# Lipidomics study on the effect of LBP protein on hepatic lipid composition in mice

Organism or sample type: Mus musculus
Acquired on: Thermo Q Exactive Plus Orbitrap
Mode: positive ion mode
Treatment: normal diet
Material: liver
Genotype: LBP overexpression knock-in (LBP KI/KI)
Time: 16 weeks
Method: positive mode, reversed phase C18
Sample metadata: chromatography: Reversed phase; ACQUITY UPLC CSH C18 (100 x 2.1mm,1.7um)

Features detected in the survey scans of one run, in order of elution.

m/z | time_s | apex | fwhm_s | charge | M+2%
866.7838 | 947 | 3.7e5 | 24 | - | -
959.7846 | 947 | 2.0e5 | 10 | 1 | -
893.7991 | 947 | 1.6e5 | 30 | 1 | -
988.8375 | 947 | 1.2e5 | 9 | - | -
432.3339 | 947 | 1.1e5 | 183 | - | -
205.1231 | 947 | 8.3e4 | 31 | - | -
804.7112 | 948 | 2.5e5 | 6 | 1 | -
1521.9808 | 948 | 1.3e5 | 6 | - | -
221.1910 | 948 | 9.1e4 | 105 | - | -
340.2947 | 948 | 8.8e4 | 14 | - | -
214.1810 | 948 | 8.1e4 | 36 | - | -
972.8041 | 949 | 4.7e5 | 7 | 1 | 30
880.7436 | 949 | 1.3e5 | 8 | - | -
949.7299 | 951 | 1.6e6 | 8 | 1 | 23
965.7037 | 951 | 4.8e5 | 7 | 1 | -
264.1815 | 951 | 7.4e4 | 14 | - | -
830.7288 | 952 | 7.0e5 | 7 | 1 | 15
835.6822 | 952 | 4.1e5 | 7 | - | -
356.9107 | 952 | 7.4e4 | 10 | - | -
968.7745 | 954 | 1.5e6 | 6 | 1 | -
1229.3511 | 954 | 6.0e5 | 4 | 1 | -
994.7908 | 954 | 3.5e5 | 6 | 1 | -
996.8032 | 954 | 3.2e5 | 6 | - | -
1246.3641 | 954 | 3.1e5 | 5 | - | -
278.8942 | 954 | 8.2e4 | 12 | - | -
871.7411 | 955 | 5.1e5 | 11 | 1 | -
889.6718 | 955 | 5.1e5 | 11 | 1 | -
551.5974 | 955 | 3.9e5 | 5 | - | -
685.4393 | 955 | 7.8e4 | 11 | - | -
372.8832 | 956 | 8.7e4 | 11 | - | -
455.3384 | 956 | 7.5e4 | 10 | - | -
766.6954 | 958 | 1.6e6 | 7 | 1 | 19
771.6505 | 958 | 1.2e6 | 5 | 1 | -
740.6792 | 958 | 5.3e5 | 7 | 1 | -
861.6989 | 958 | 1.9e5 | 11 | 1 | -
906.7588 | 959 | 4.3e5 | 6 | - | -
813.6405 | 959 | 4.0e5 | 7 | 1 | -
856.7441 | 959 | 3.6e5 | 21 | - | -
911.7140 | 959 | 3.6e5 | 6 | 1 | -
932.7743 | 960 | 1.9e5 | 7 | - | -
891.6752 | 960 | 1.5e5 | 20 | - | -
952.8342 | 960 | 9.5e4 | 8 | - | -
547.4744 | 960 | 8.9e4 | 8 | - | -
584.5274 | 960 | 7.9e4 | 7 | - | -
216.1603 | 960 | 7.8e4 | 11 | - | -
839.6563 | 962 | 8.6e5 | 7 | 1 | 17
902.8198 | 962 | 4.5e5 | 8 | 1 | -
888.8057 | 962 | 3.9e5 | 7 | 1 | -
1497.9732 | 962 | 3.0e5 | 7 | 1 | -
1449.9808 | 962 | 2.3e5 | 10 | 1 | -
573.4905 | 962 | 1.9e5 | 11 | - | -
1419.0095 | 962 | 1.5e5 | 6 | 1 | -
601.5221 | 963 | 1.7e6 | 7 | 1 | 12
914.8212 | 963 | 6.5e5 | 10 | 1 | 26
1475.9968 | 963 | 6.1e5 | 8 | 1 | 63
928.8359 | 963 | 5.9e5 | 10 | 1 | 21
1445.0268 | 963 | 5.0e5 | 7 | 1 | 41
924.7932 | 963 | 4.9e5 | 6 | - | -
1454.0143 | 963 | 4.7e5 | 7 | 1 | -
964.8377 | 963 | 4.3e5 | 11 | 1 | -
997.8082 | 963 | 2.3e5 | 6 | - | -
936.7847 | 963 | 2.2e5 | 11 | - | -
751.5655 | 963 | 1.9e5 | 50 | - | -
576.5089 | 963 | 1.8e5 | 7 | - | -
886.7635 | 963 | 1.8e5 | 7 | - | -
1519.9627 | 963 | 1.6e5 | 7 | 1 | -
249.2223 | 963 | 1.4e5 | 131 | - | -
578.5248 | 963 | 1.1e5 | 25 | - | -
329.3257 | 963 | 1.1e5 | 173 | - | -
207.1753 | 963 | 7.8e4 | 124 | - | -
211.0974 | 963 | 7.5e4 | 33 | - | -
915.6877 | 965 | 1.3e6 | 11 | 1 | 32
865.6718 | 965 | 1.1e6 | 10 | 1 | -
694.6166 | 965 | 1.1e6 | 6 | 1 | -
975.7455 | 965 | 9.4e5 | 6 | 1 | -
866.7823 | 965 | 5.0e5 | 6 | 1 | -
978.8517 | 965 | 4.5e5 | 14 | 1 | -
965.7031 | 965 | 4.4e5 | 6 | - | -
1497.0574 | 965 | 4.3e5 | 7 | 1 | 47
998.8178 | 965 | 2.9e5 | 7 | 1 | -
892.7986 | 965 | 2.8e5 | 8 | 1 | -
765.5811 | 965 | 2.3e5 | 79 | - | -
1502.0118 | 965 | 2.0e5 | 7 | - | -
211.1821 | 965 | 1.7e5 | 8 | - | -
351.2542 | 965 | 1.2e5 | 121 | - | -
225.2223 | 965 | 1.1e5 | 194 | - | -
647.4622 | 965 | 1.0e5 | 14 | - | -
360.2757 | 965 | 9.6e4 | 71 | - | -
404.3025 | 965 | 9.6e4 | 342 | - | -
642.4980 | 965 | 8.2e4 | 14 | - | -
901.8077 | 966 | 2.1e5 | 11 | - | -
489.4002 | 966 | 1.2e5 | 345 | - | -
327.2906 | 966 | 1.1e5 | 35 | - | -
218.9252 | 966 | 1.1e5 | 11 | - | -
204.1238 | 966 | 1.1e5 | 51 | - | -
249.1494 | 966 | 1.0e5 | 39 | - | -
221.1181 | 966 | 1.0e5 | 58 | - | -
265.0045 | 966 | 1.0e5 | 91 | - | -
891.6878 | 967 | 1.6e6 | 16 | 1 | -
269.2273 | 967 | 1.3e6 | 5 | - | -
388.2554 | 967 | 1.4e5 | 32 | - | -
934.6741 | 967 | 1.2e5 | 7 | - | -
868.7430 | 969 | 1.4e6 | 7 | 1 | -
873.6985 | 969 | 6.8e5 | 5 | 1 | -
311.1275 | 969 | 1.6e5 | 119 | - | -
358.2599 | 969 | 1.2e5 | 43 | - | -
253.1444 | 969 | 1.1e5 | 120 | - | -
265.1444 | 969 | 9.5e4 | 123 | - | -
261.0667 | 969 | 9.0e4 | 11 | - | -
313.2020 | 969 | 8.3e4 | 32 | - | -
432.3338 | 969 | 7.8e4 | 12 | - | -
1304.3711 | 970 | 7.1e5 | 5 | - | -
980.8678 | 970 | 6.7e5 | 7 | - | -
882.7587 | 970 | 6.3e5 | 8 | 1 | -
1303.3701 | 970 | 4.5e5 | 5 | - | -
887.7150 | 970 | 3.2e5 | 11 | 1 | -
927.8185 | 970 | 2.2e5 | 11 | - | -
1729.4387 | 970 | 1.9e5 | 7 | - | -
1755.4533 | 970 | 1.6e5 | 5 | - | -
230.1760 | 970 | 1.4e5 | 75 | - | -
219.1755 | 970 | 1.2e5 | 18 | - | -
225.1858 | 970 | 1.0e5 | 15 | - | -
381.3167 | 970 | 1.0e5 | 134 | - | -
296.2595 | 970 | 9.4e4 | 14 | - | -
253.2537 | 970 | 9.3e4 | 232 | - | -
908.7739 | 971 | 1.2e6 | 7 | 1 | 29
954.8523 | 971 | 9.8e5 | 12 | 1 | -
900.7956 | 971 | 9.8e5 | 11 | - | -
940.8375 | 971 | 9.3e5 | 12 | 1 | -
966.8528 | 971 | 6.7e5 | 7 | - | -
913.7298 | 971 | 5.2e5 | 7 | 1 | -
780.7111 | 971 | 3.3e5 | 7 | - | -
217.6860 | 971 | 2.6e5 | 12 | - | -
438.3809 | 971 | 2.5e5 | 45 | - | -
600.5233 | 971 | 2.0e5 | 35 | - | -
217.9370 | 971 | 1.7e5 | 15 | - | -
853.7309 | 971 | 1.5e5 | 8 | - | -
217.6926 | 971 | 1.4e5 | 15 | - | -
785.6664 | 971 | 1.2e5 | 7 | - | -
547.4058 | 971 | 8.4e4 | 21 | - | -
273.1705 | 971 | 7.7e4 | 22 | - | -
990.8532 | 973 | 1.3e6 | 6 | 1 | 26
974.8192 | 973 | 1.3e6 | 7 | 1 | -
1004.8690 | 973 | 1.2e6 | 6 | 1 | 31
967.7189 | 973 | 6.4e5 | 7 | 1 | -
230.1897 | 973 | 5.0e5 | 6 | - | -
934.7881 | 973 | 4.0e5 | 6 | - | -
962.8008 | 973 | 3.9e5 | 6 | - | -
230.4406 | 973 | 3.4e5 | 6 | - | -
954.7548 | 973 | 2.0e5 | 7 | - | -
1778.4526 | 973 | 2.0e5 | 5 | 1 | -
771.6148 | 973 | 1.8e5 | 10 | 1 | -
232.1171 | 973 | 1.6e5 | 60 | - | -
312.2263 | 973 | 1.4e5 | 69 | - | -
572.4908 | 973 | 1.3e5 | 71 | - | -
401.3431 | 973 | 1.3e5 | 72 | - | -
744.8352 | 973 | 1.2e5 | 8 | - | -
275.1190 | 973 | 1.1e5 | 83 | - | -
446.3494 | 973 | 1.1e5 | 79 | - | -
217.9434 | 973 | 1.0e5 | 10 | - | -
561.5602 | 974 | 1.4e6 | 6 | - | -
806.7264 | 974 | 7.7e5 | 7 | 1 | -
764.5777 | 974 | 4.6e5 | 66 | - | -
811.6819 | 974 | 2.9e5 | 8 | - | -
299.2228 | 974 | 2.2e5 | 142 | - | -
293.1756 | 974 | 1.0e5 | 12 | - | -
837.6982 | 976 | 1.2e6 | 5 | 1 | -
732.8353 | 976 | 2.2e5 | 7 | - | -
267.1603 | 976 | 1.4e5 | 357 | - | -
277.9111 | 976 | 1.3e5 | 42 | - | -
344.2439 | 976 | 1.1e5 | 94 | - | -
251.1649 | 976 | 1.1e5 | 11 | - | -
295.9576 | 977 | 1.9e5 | 61 | - | -
269.1389 | 977 | 1.1e5 | 6 | - | -
863.7139 | 978 | 1.6e6 | 7 | 1 | 19
900.7831 | 978 | 5.5e5 | 7 | - | -
879.6873 | 978 | 2.5e5 | 6 | - | -
1421.0266 | 978 | 2.2e5 | 8 | 1 | -
1447.0430 | 978 | 2.2e5 | 8 | 1 | -
901.7738 | 978 | 1.7e5 | 8 | - | -
1451.9970 | 978 | 1.7e5 | 6 | - | -
578.5246 | 978 | 1.6e5 | 10 | - | -
341.2701 | 978 | 1.6e5 | 219 | - | -
884.7747 | 980 | 1.5e6 | 10 | 1 | -
889.7291 | 980 | 8.0e5 | 7 | 1 | -
614.4875 | 980 | 1.1e5 | 12 | - | -
908.7740 | 981 | 1.1e6 | 5 | 1 | -
992.8692 | 981 | 6.2e5 | 7 | 1 | 24
913.7309 | 981 | 5.7e5 | 5 | 1 | -
937.8016 | 981 | 3.2e5 | 7 | - | -
331.1617 | 981 | 1.8e5 | 77 | - | -
978.7646 | 981 | 1.6e5 | 18 | - | -
317.1460 | 981 | 1.4e5 | 90 | - | -
239.2258 | 981 | 1.2e5 | 108 | - | -
556.4438 | 981 | 1.2e5 | 65 | - | -
980.8679 | 983 | 1.4e6 | 5 | 1 | -
943.7182 | 983 | 1.4e6 | 7 | 1 | -
966.8534 | 983 | 1.2e6 | 5 | 1 | -
224.1897 | 983 | 5.3e5 | 7 | - | -
969.7215 | 983 | 3.4e5 | 5 | - | -
224.4405 | 983 | 3.0e5 | 6 | - | -
1000.8273 | 983 | 2.5e5 | 4 | - | -
225.4286 | 983 | 2.2e5 | 7 | - | -
909.8707 | 983 | 2.1e5 | 25 | - | -
907.8540 | 983 | 2.0e5 | 16 | - | -
1008.8905 | 983 | 2.0e5 | 5 | - | -
255.1600 | 983 | 1.9e5 | 84 | - | -
460.3654 | 983 | 1.7e5 | 301 | - | -
960.6911 | 983 | 1.5e5 | 14 | - | -
469.3544 | 983 | 1.1e5 | 18 | - | -
260.1502 | 983 | 1.1e5 | 7 | - | -
773.6663 | 984 | 1.4e6 | 4 | - | -
934.7894 | 984 | 5.8e5 | 5 | - | -
939.7458 | 984 | 1.9e5 | 10 | - | -
369.2651 | 984 | 1.8e5 | 359 | - | -
243.0205 | 984 | 1.7e5 | 217 | - | -
235.1702 | 984 | 1.7e5 | 73 | - | -
221.1546 | 984 | 1.4e5 | 147 | - | -
263.1652 | 984 | 1.3e5 | 171 | - | -
890.8208 | 985 | 1.6e6 | 5 | 1 | -
549.4899 | 985 | 8.3e5 | 8 | 1 | -
205.1821 | 985 | 5.8e5 | 5 | - | -
910.6742 | 985 | 4.5e5 | 5 | - | -
523.4744 | 985 | 3.2e5 | 5 | - | -
205.4330 | 985 | 3.0e5 | 5 | - | -
314.2785 | 985 | 2.7e5 | 203 | - | -
205.4388 | 985 | 2.5e5 | 5 | - | -
258.0986 | 985 | 2.5e5 | 55 | - | -
242.1215 | 985 | 2.0e5 | 30 | - | -
316.2857 | 985 | 1.8e5 | 131 | - | -
503.4159 | 985 | 1.5e5 | 356 | - | -
330.3014 | 985 | 1.4e5 | 95 | - | -
211.9368 | 987 | 1.4e6 | 7 | - | -
1654.4191 | 987 | 1.2e6 | 4 | 1 | -
919.7050 | 987 | 1.2e6 | 8 | - | -
211.6925 | 987 | 1.1e6 | 5 | - | -
888.8042 | 987 | 9.3e5 | 5 | - | -
818.7252 | 987 | 7.4e5 | 5 | 1 | -
267.1966 | 987 | 6.4e5 | 977 | - | -
212.9249 | 987 | 4.6e5 | 5 | - | -
1756.4668 | 987 | 2.5e5 | 9 | 1 | -
613.5626 | 987 | 2.1e5 | 69 | - | -
201.1128 | 987 | 1.9e5 | 22 | - | -
483.3699 | 987 | 1.7e5 | 154 | - | -
207.1388 | 987 | 1.3e5 | 50 | - | -
575.5056 | 988 | 1.2e6 | 9 | - | -
573.4904 | 988 | 1.2e6 | 5 | - | -
280.1635 | 988 | 3.2e5 | 124 | - | -
307.1912 | 988 | 2.7e5 | 23 | - | -
327.0090 | 988 | 2.4e5 | 16 | - | -
211.1337 | 988 | 2.0e5 | 74 | - | -
241.2170 | 988 | 2.0e5 | 63 | - | -
253.1807 | 988 | 1.9e5 | 34 | - | -
209.1544 | 988 | 1.8e5 | 91 | - | -
325.2020 | 988 | 1.7e5 | 24 | - | -
239.1286 | 988 | 1.7e5 | 31 | - | -
272.1502 | 988 | 1.3e5 | 16 | - | -
218.1967 | 989 | 1.7e6 | 6 | - | -
972.8039 | 989 | 1.4e6 | 7 | 1 | -
269.2123 | 989 | 1.4e6 | 195 | - | -
914.8174 | 989 | 1.3e6 | 6 | 1 | -
913.8023 | 989 | 1.1e6 | 6 | - | -
218.4474 | 989 | 1.0e6 | 6 | - | -
384.3356 | 989 | 1.0e6 | 186 | - | -
219.4288 | 989 | 6.8e5 | 6 | - | -
224.7006 | 989 | 5.4e5 | 5 | - | -
285.2070 | 989 | 3.8e5 | 55 | - | -
219.6800 | 989 | 3.5e5 | 6 | - | -
354.3378 | 989 | 2.7e5 | 70 | - | -
283.2277 | 989 | 2.6e5 | 93 | - | -
237.1858 | 989 | 2.5e5 | 70 | - | -
288.2543 | 989 | 2.3e5 | 26 | - | -
280.0977 | 989 | 2.2e5 | 53 | - | -
399.3272 | 989 | 2.2e5 | 49 | - | -
468.3919 | 989 | 2.1e5 | 24 | - | -
227.2014 | 989 | 1.7e5 | 38 | - | -
292.2282 | 989 | 1.6e5 | 16 | - | -
1758.4829 | 991 | 1.6e6 | 5 | 1 | 85
855.7471 | 991 | 1.6e6 | 8 | 1 | -
920.7227 | 991 | 1.3e6 | 8 | - | -
224.6937 | 991 | 1.2e6 | 5 | 2 | -
599.5062 | 991 | 1.0e6 | 6 | - | -
935.6877 | 991 | 7.1e5 | 6 | 1 | 38
224.9445 | 991 | 7.0e5 | 5 | - | -
488.3968 | 991 | 4.5e5 | 408 | - | -
224.9512 | 991 | 3.6e5 | 6 | - | -
219.4350 | 991 | 3.5e5 | 6 | - | -
972.7387 | 991 | 3.0e5 | 8 | - | -
219.6854 | 991 | 2.9e5 | 5 | - | -
217.1959 | 991 | 2.6e5 | 33 | - | -
546.4024 | 991 | 2.5e5 | 66 | - | -
516.3923 | 991 | 2.2e5 | 190 | - | -
281.1755 | 991 | 2.1e5 | 16 | - | -
257.1394 | 991 | 2.0e5 | 190 | - | -
290.1608 | 991 | 2.0e5 | 69 | - | -
356.3536 | 991 | 1.9e5 | 49 | - | -
587.4730 | 991 | 1.9e5 | 26 | - | -
323.2228 | 991 | 1.7e5 | 42 | - | -
252.2048 | 991 | 1.7e5 | 112 | - | -
213.1493 | 991 | 1.7e5 | 24 | - | -
301.5431 | 992 | 8.9e5 | 8 | - | -
1784.4953 | 992 | 4.4e5 | 8 | - | -
504.3916 | 992 | 3.7e5 | 23 | - | -
889.7305 | 992 | 3.6e5 | 4 | - | -
309.2434 | 992 | 3.1e5 | 39 | - | -
369.3527 | 992 | 2.9e5 | 7 | - | -
213.1130 | 992 | 2.5e5 | 85 | - | -
329.3258 | 992 | 2.4e5 | 8 | - | -
371.2804 | 992 | 2.1e5 | 24 | - | -
512.4180 | 992 | 1.5e5 | 121 | - | -
976.8333 | 993 | 1.2e6 | 20 | - | -
1006.8840 | 993 | 1.0e6 | 9 | - | -
992.8685 | 993 | 9.7e5 | 7 | - | -
518.4077 | 993 | 5.5e5 | 408 | - | -
915.7462 | 993 | 4.2e5 | 7 | 1 | -
938.8166 | 993 | 3.8e5 | 5 | 1 | -
969.7357 | 993 | 3.8e5 | 12 | 1 | -
981.8717 | 993 | 2.9e5 | 4 | - | -
257.1757 | 993 | 2.5e5 | 97 | - | -
532.3868 | 993 | 2.1e5 | 27 | - | -
394.3544 | 993 | 1.5e5 | 11 | - | -
975.8242 | 995 | 6.6e5 | 16 | - | -
342.3105 | 995 | 3.1e5 | 105 | - | -
490.3759 | 995 | 1.8e5 | 11 | - | -
401.3430 | 995 | 1.4e5 | 10 | - | -
782.7263 | 996 | 1.0e6 | 5 | - | -
813.6973 | 996 | 6.8e5 | 5 | 1 | -
979.7780 | 996 | 3.6e5 | 7 | 1 | -
526.4333 | 996 | 2.5e5 | 66 | - | -
243.1236 | 996 | 1.8e5 | 13 | - | -
341.2696 | 996 | 1.3e5 | 10 | - | -
288.9230 | 997 | 2.6e5 | 12 | - | -
331.2852 | 997 | 1.6e5 | 10 | - | -
304.8953 | 997 | 1.5e5 | 11 | - | -
881.7035 | 999 | 8.5e5 | 6 | - | -
907.7182 | 999 | 3.8e5 | 6 | - | -
298.2470 | 999 | 2.6e5 | 375 | - | -
295.9576 | 999 | 1.9e5 | 11 | - | -
311.1274 | 999 | 1.7e5 | 7 | - | -
241.1443 | 999 | 1.7e5 | 11 | - | -
356.2893 | 999 | 1.7e5 | 10 | - | -
283.2641 | 999 | 1.6e5 | 11 | - | -
371.3169 | 999 | 1.4e5 | 11 | - | -
467.3749 | 999 | 1.2e5 | 8 | - | -
945.7345 | 1000 | 1.4e6 | 7 | 1 | -
914.8203 | 1000 | 8.9e5 | 8 | - | -
994.8854 | 1000 | 8.3e5 | 7 | 1 | 41
1008.8996 | 1000 | 8.2e5 | 7 | 1 | 42
957.7818 | 1000 | 4.5e5 | 10 | - | -
966.8309 | 1000 | 3.0e5 | 6 | - | -
965.8350 | 1000 | 2.1e5 | 10 | - | -
1000.8379 | 1000 | 1.8e5 | 7 | - | -
556.4443 | 1000 | 1.2e5 | 7 | - | -
478.3905 | 1000 | 8.9e4 | 7 | - | -
982.8836 | 1001 | 1.7e6 | 5 | 1 | -
968.8693 | 1001 | 1.6e6 | 5 | 1 | -
912.8051 | 1001 | 1.0e6 | 17 | 1 | -
224.6937 | 1001 | 6.1e5 | 7 | - | -
940.8324 | 1001 | 6.1e5 | 5 | - | -
955.8497 | 1001 | 4.6e5 | 4 | - | -
939.8177 | 1001 | 4.3e5 | 5 | - | -
917.7600 | 1001 | 4.1e5 | 7 | 1 | -
231.1976 | 1001 | 2.8e5 | 7 | - | -
267.1600 | 1001 | 1.5e5 | 8 | - | -
345.8990 | 1001 | 1.3e5 | 7 | - | -
210.1345 | 1001 | 1.2e5 | 8 | - | -
544.4228 | 1001 | 1.1e5 | 7 | - | -
936.8055 | 1003 | 6.3e5 | 5 | 1 | -
750.5621 | 1003 | 3.2e5 | 58 | - | -
482.4073 | 1003 | 3.2e5 | 51 | - | -
380.2153 | 1003 | 2.0e5 | 12 | - | -
1020.9002 | 1003 | 2.0e5 | 5 | - | -
241.1806 | 1003 | 1.6e5 | 10 | - | -
614.5735 | 1003 | 1.5e5 | 11 | - | -
956.7797 | 1004 | 1.3e6 | 10 | - | -
978.8493 | 1004 | 7.9e5 | 8 | 1 | -
256.2645 | 1004 | 4.8e5 | 123 | - | -
311.2592 | 1004 | 4.2e5 | 465 | - | -
353.2700 | 1004 | 3.4e5 | 450 | - | -
237.2222 | 1004 | 2.0e5 | 106 | - | -
253.2173 | 1005 | 3.5e5 | 239 | - | -
603.5374 | 1007 | 9.1e5 | 9 | - | -
663.4566 | 1007 | 7.6e5 | 9 | 1 | -
225.4548 | 1007 | 6.6e5 | 6 | - | -
225.4486 | 1008 | 1.0e6 | 6 | - | -
225.2044 | 1008 | 9.4e5 | 6 | - | -
776.7534 | 1008 | 9.3e5 | 8 | - | -
328.3221 | 1008 | 7.0e5 | 113 | - | -
612.5592 | 1008 | 6.5e5 | 38 | - | -
314.2696 | 1008 | 5.7e5 | 16 | - | -
265.2173 | 1008 | 4.3e5 | 18 | - | -
301.5504 | 1009 | 7.6e5 | 10 | - | -
219.9333 | 1009 | 7.3e5 | 6 | - | -
299.2591 | 1009 | 7.2e5 | 122 | - | -
227.1287 | 1009 | 6.9e5 | 13 | - | -
265.1806 | 1009 | 4.6e5 | 13 | - | -
261.2221 | 1009 | 3.9e5 | 13 | - | -
299.2229 | 1009 | 3.4e5 | 27 | - | -
947.7341 | 1010 | 9.4e5 | 8 | 1 | -
628.5546 | 1010 | 3.9e5 | 335 | - | -
